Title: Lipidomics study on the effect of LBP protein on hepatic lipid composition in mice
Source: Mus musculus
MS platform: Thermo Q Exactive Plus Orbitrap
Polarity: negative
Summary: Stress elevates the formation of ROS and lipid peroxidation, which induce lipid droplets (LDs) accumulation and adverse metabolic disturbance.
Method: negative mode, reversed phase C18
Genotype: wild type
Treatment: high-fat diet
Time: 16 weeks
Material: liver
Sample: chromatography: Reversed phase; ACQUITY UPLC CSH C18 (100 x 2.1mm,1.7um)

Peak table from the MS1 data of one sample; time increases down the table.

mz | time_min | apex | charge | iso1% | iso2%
446.8292 | 13.34 | 3.9e4 | - | - | -
604.8055 | 13.37 | 5.2e4 | - | - | -
650.7931 | 13.37 | 4.5e4 | - | - | -
492.8952 | 13.37 | 4.5e4 | - | - | -
493.8495 | 13.37 | 4.2e4 | - | - | -
587.2359 | 13.37 | 4.0e4 | - | - | -
672.5665 | 13.39 | 1.4e5 | 1 | 40 | -
786.8386 | 13.39 | 5.3e4 | - | - | -
590.8192 | 13.39 | 4.3e4 | - | - | -
682.5950 | 13.41 | 2.3e5 | - | - | -
842.6675 | 13.41 | 1.8e5 | 1 | 47 | -
924.5742 | 13.41 | 7.1e4 | - | - | -
910.6541 | 13.41 | 5.2e4 | - | - | -
214.1431 | 13.41 | 4.6e4 | - | - | -
699.5848 | 13.41 | 4.4e4 | - | - | -
536.8804 | 13.43 | 1.5e5 | - | - | -
832.6390 | 13.43 | 8.1e4 | - | - | -
265.9488 | 13.43 | 6.6e4 | - | - | -
494.8336 | 13.43 | 4.4e4 | - | - | -
513.3759 | 13.43 | 3.8e4 | - | - | -
761.5101 | 13.46 | 7.8e4 | - | - | -
232.9129 | 13.46 | 5.7e4 | - | - | -
410.8617 | 13.46 | 5.3e4 | - | - | -
391.8934 | 13.46 | 4.1e4 | - | - | -
530.8621 | 13.48 | 2.7e5 | - | - | -
672.7924 | 13.48 | 4.9e4 | - | - | -
704.8101 | 13.48 | 4.4e4 | - | - | -
434.8592 | 13.48 | 4.2e4 | - | - | -
634.8865 | 13.48 | 3.9e4 | - | - | -
700.4774 | 13.48 | 3.9e4 | - | - | -
214.9519 | 13.50 | 5.4e4 | - | - | -
476.7944 | 13.50 | 4.9e4 | - | - | -
537.0939 | 13.50 | 3.9e4 | - | - | -
726.5547 | 13.52 | 1.1e5 | - | - | -
281.8514 | 13.52 | 3.9e4 | - | - | -
1199.6220 | 13.55 | 1.1e5 | - | - | -
1073.6030 | 13.55 | 8.0e4 | - | - | -
634.8203 | 13.55 | 7.9e4 | - | - | -
225.9581 | 13.55 | 5.9e4 | - | - | -
214.9922 | 13.55 | 5.8e4 | - | - | -
215.0632 | 13.55 | 5.4e4 | - | - | -
214.9220 | 13.55 | 5.1e4 | - | - | -
233.9285 | 13.55 | 4.5e4 | - | - | -
243.0855 | 13.55 | 4.5e4 | - | - | -
223.9762 | 13.55 | 4.0e4 | - | - | -
1063.6473 | 13.57 | 2.7e5 | 1 | 74 | 21
849.6571 | 13.57 | 1.8e5 | 1 | 44 | 42
1131.6336 | 13.57 | 1.6e5 | 1 | 52 | -
985.6308 | 13.57 | 1.3e5 | 1 | 49 | 37
917.6451 | 13.57 | 1.2e5 | 1 | 57 | -
989.6438 | 13.57 | 1.1e5 | - | - | -
1053.6189 | 13.57 | 8.7e4 | 1 | 59 | -
1057.6321 | 13.57 | 8.6e4 | - | - | -
1121.6049 | 13.57 | 6.8e4 | - | - | -
1001.6158 | 13.57 | 6.1e4 | - | - | -
799.6638 | 13.57 | 5.6e4 | - | - | -
361.1610 | 13.57 | 5.4e4 | - | - | -
941.5923 | 13.57 | 5.0e4 | - | - | -
231.0027 | 13.57 | 4.0e4 | - | - | -
318.8692 | 13.59 | 5.1e4 | - | - | -
380.2691 | 13.59 | 3.9e4 | - | - | -
608.8879 | 13.59 | 3.8e4 | - | - | -
336.8918 | 13.62 | 5.2e4 | - | - | -
254.9371 | 13.62 | 3.9e4 | - | - | -
872.6783 | 13.64 | 2.2e5 | 1 | 57 | 22
862.6498 | 13.64 | 7.9e4 | - | - | -
492.8953 | 13.68 | 4.8e4 | - | - | -
827.3863 | 13.68 | 4.4e4 | - | - | -
718.7818 | 13.68 | 4.2e4 | - | - | -
312.8734 | 13.71 | 6.6e4 | - | - | -
587.6864 | 13.71 | 5.9e4 | - | - | -
316.8723 | 13.73 | 1.0e5 | - | - | -
662.8323 | 13.73 | 5.6e4 | - | - | -
506.8581 | 13.73 | 5.3e4 | - | - | -
454.8437 | 13.73 | 5.0e4 | - | - | -
352.7049 | 13.73 | 3.8e4 | - | - | -
582.8773 | 13.75 | 2.5e5 | - | - | -
368.8867 | 13.75 | 1.6e5 | - | - | -
714.8394 | 13.75 | 9.7e4 | - | - | -
718.8512 | 13.75 | 9.4e4 | - | - | -
594.8474 | 13.75 | 6.6e4 | 1 | 50 | -
566.8997 | 13.75 | 6.6e4 | - | - | -
570.8341 | 13.75 | 5.5e4 | - | - | -
712.8335 | 13.75 | 5.1e4 | - | - | -
264.9326 | 13.75 | 4.7e4 | - | - | -
656.8813 | 13.77 | 2.1e5 | 1 | 14 | -
640.8369 | 13.77 | 1.1e5 | - | - | -
705.5936 | 13.77 | 1.0e5 | - | - | -
336.9393 | 13.77 | 8.6e4 | - | - | -
760.6028 | 13.77 | 7.2e4 | - | - | -
750.8041 | 13.77 | 5.4e4 | - | - | -
238.8684 | 13.77 | 5.2e4 | - | - | -
479.8654 | 13.77 | 5.1e4 | - | - | -
698.7953 | 13.77 | 5.0e4 | - | - | -
634.8868 | 13.77 | 4.4e4 | - | - | -
650.7933 | 13.77 | 4.1e4 | - | - | -
256.8611 | 13.77 | 3.9e4 | - | - | -
323.1045 | 13.77 | 3.9e4 | - | - | -
724.8682 | 13.80 | 1.2e5 | - | - | -
520.8325 | 13.80 | 1.1e5 | - | - | -
566.8332 | 13.80 | 9.1e4 | - | - | -
618.8470 | 13.80 | 6.7e4 | - | - | -
702.8077 | 13.80 | 6.6e4 | - | - | -
249.9619 | 13.80 | 6.0e4 | - | - | -
550.8591 | 13.80 | 6.0e4 | - | - | -
630.8086 | 13.80 | 4.1e4 | - | - | -
598.8500 | 13.82 | 2.3e5 | - | - | -
780.5322 | 13.82 | 1.3e5 | - | - | -
698.6265 | 13.82 | 1.3e5 | - | - | -
624.8645 | 13.82 | 1.1e5 | - | - | -
808.7652 | 13.82 | 5.5e4 | - | - | -
730.8192 | 13.82 | 5.4e4 | - | - | -
436.8918 | 13.82 | 3.8e4 | - | - | -
604.8681 | 13.84 | 1.2e5 | - | - | -
708.8239 | 13.84 | 9.4e4 | - | - | -
300.9000 | 13.84 | 9.1e4 | - | - | -
317.9490 | 13.84 | 8.2e4 | - | - | -
686.8332 | 13.84 | 5.9e4 | - | - | -
302.8970 | 13.84 | 4.5e4 | - | - | -
223.1321 | 13.84 | 4.5e4 | - | - | -
493.2388 | 13.84 | 4.4e4 | - | - | -
322.8918 | 13.84 | 4.3e4 | - | - | -
578.8657 | 13.87 | 2.3e5 | - | - | -
734.5874 | 13.87 | 1.5e5 | - | - | -
679.5776 | 13.87 | 1.5e5 | - | - | -
700.5210 | 13.87 | 9.8e4 | - | - | -
301.5435 | 13.87 | 8.5e4 | - | - | -
776.8113 | 13.87 | 6.4e4 | - | - | -
792.7887 | 13.87 | 6.3e4 | - | - | -
582.8053 | 13.87 | 5.2e4 | - | - | -
262.1359 | 13.87 | 4.4e4 | - | - | -
225.1476 | 13.87 | 4.2e4 | - | - | -
805.6183 | 13.87 | 4.0e4 | - | - | -
468.8933 | 13.89 | 1.7e5 | - | - | -
308.9138 | 13.89 | 1.3e5 | - | - | -
430.9251 | 13.89 | 1.0e5 | - | - | -
438.8709 | 13.89 | 7.7e4 | - | - | -
786.8382 | 13.89 | 6.6e4 | - | - | -
218.9805 | 13.89 | 6.1e4 | - | - | -
648.8503 | 13.89 | 5.2e4 | - | - | -
311.1844 | 13.89 | 5.1e4 | - | - | -
772.7980 | 13.89 | 4.9e4 | - | - | -
560.8828 | 13.89 | 4.4e4 | - | - | -
504.8616 | 13.91 | 1.6e5 | - | - | -
696.6113 | 13.91 | 1.6e5 | - | - | -
938.5909 | 13.91 | 1.5e5 | - | - | -
846.6554 | 13.91 | 1.4e5 | - | - | -
924.6713 | 13.91 | 1.0e5 | - | - | -
734.8247 | 13.91 | 9.4e4 | - | - | -
458.8772 | 13.91 | 9.0e4 | - | - | -
540.9004 | 13.91 | 5.1e4 | - | - | -
538.8563 | 13.91 | 5.1e4 | - | - | -
472.3331 | 13.91 | 4.6e4 | - | - | -
299.2206 | 13.91 | 4.2e4 | - | - | -
426.8463 | 13.91 | 4.0e4 | - | - | -
778.5170 | 13.93 | 2.3e5 | 1 | 45 | -
384.8594 | 13.93 | 2.2e5 | - | - | -
686.5817 | 13.93 | 9.9e4 | - | - | -
656.8108 | 13.93 | 8.3e4 | - | - | -
672.7920 | 13.93 | 5.0e4 | - | - | -
469.0180 | 13.93 | 4.9e4 | - | - | -
289.8832 | 13.93 | 4.8e4 | - | - | -
380.8604 | 13.93 | 4.8e4 | - | - | -
395.9053 | 13.93 | 4.8e4 | - | - | -
716.8375 | 13.93 | 3.9e4 | - | - | -
332.9195 | 13.96 | 9.1e4 | - | - | -
810.5430 | 13.96 | 8.8e4 | - | - | -
587.6863 | 13.96 | 6.3e4 | - | - | -
314.9302 | 13.96 | 6.2e4 | - | - | -
536.8193 | 13.96 | 5.6e4 | - | - | -
770.7950 | 13.96 | 4.5e4 | - | - | -
360.9716 | 13.96 | 4.1e4 | - | - | -
352.9093 | 13.96 | 4.1e4 | - | - | -
201.9389 | 13.96 | 4.0e4 | - | - | -
700.4772 | 13.96 | 3.9e4 | - | - | -
374.8306 | 13.96 | 3.8e4 | - | - | -
692.8511 | 14.00 | 7.8e4 | - | - | -
792.8548 | 14.00 | 7.2e4 | - | - | -
575.8603 | 14.00 | 4.3e4 | - | - | -
527.8677 | 14.03 | 3.8e4 | - | - | -
691.5328 | 14.05 | 6.9e4 | 1 | 56 | -
526.8492 | 14.05 | 4.8e4 | - | - | -
430.8587 | 14.05 | 4.0e4 | - | - | -
436.8746 | 14.07 | 1.6e5 | - | - | -
540.8176 | 14.07 | 5.9e4 | - | - | -
214.9888 | 14.07 | 5.1e4 | - | - | -
676.7957 | 14.07 | 4.3e4 | - | - | -
514.8166 | 14.07 | 4.1e4 | - | - | -
608.8055 | 14.07 | 4.1e4 | - | - | -
267.1418 | 14.07 | 3.9e4 | - | - | -
666.8365 | 14.09 | 1.3e5 | - | - | -
498.9123 | 14.09 | 8.0e4 | - | - | -
873.7018 | 14.09 | 5.8e4 | - | - | -
460.8220 | 14.09 | 4.9e4 | - | - | -
400.9063 | 14.12 | 1.2e5 | - | - | -
461.8783 | 14.14 | 4.1e4 | - | - | -
776.5386 | 14.16 | 1.8e5 | 1 | 46 | -
694.6317 | 14.16 | 1.3e5 | - | - | -
325.8599 | 14.16 | 7.5e4 | 1 | 36 | -
385.9362 | 14.16 | 7.5e4 | - | - | -
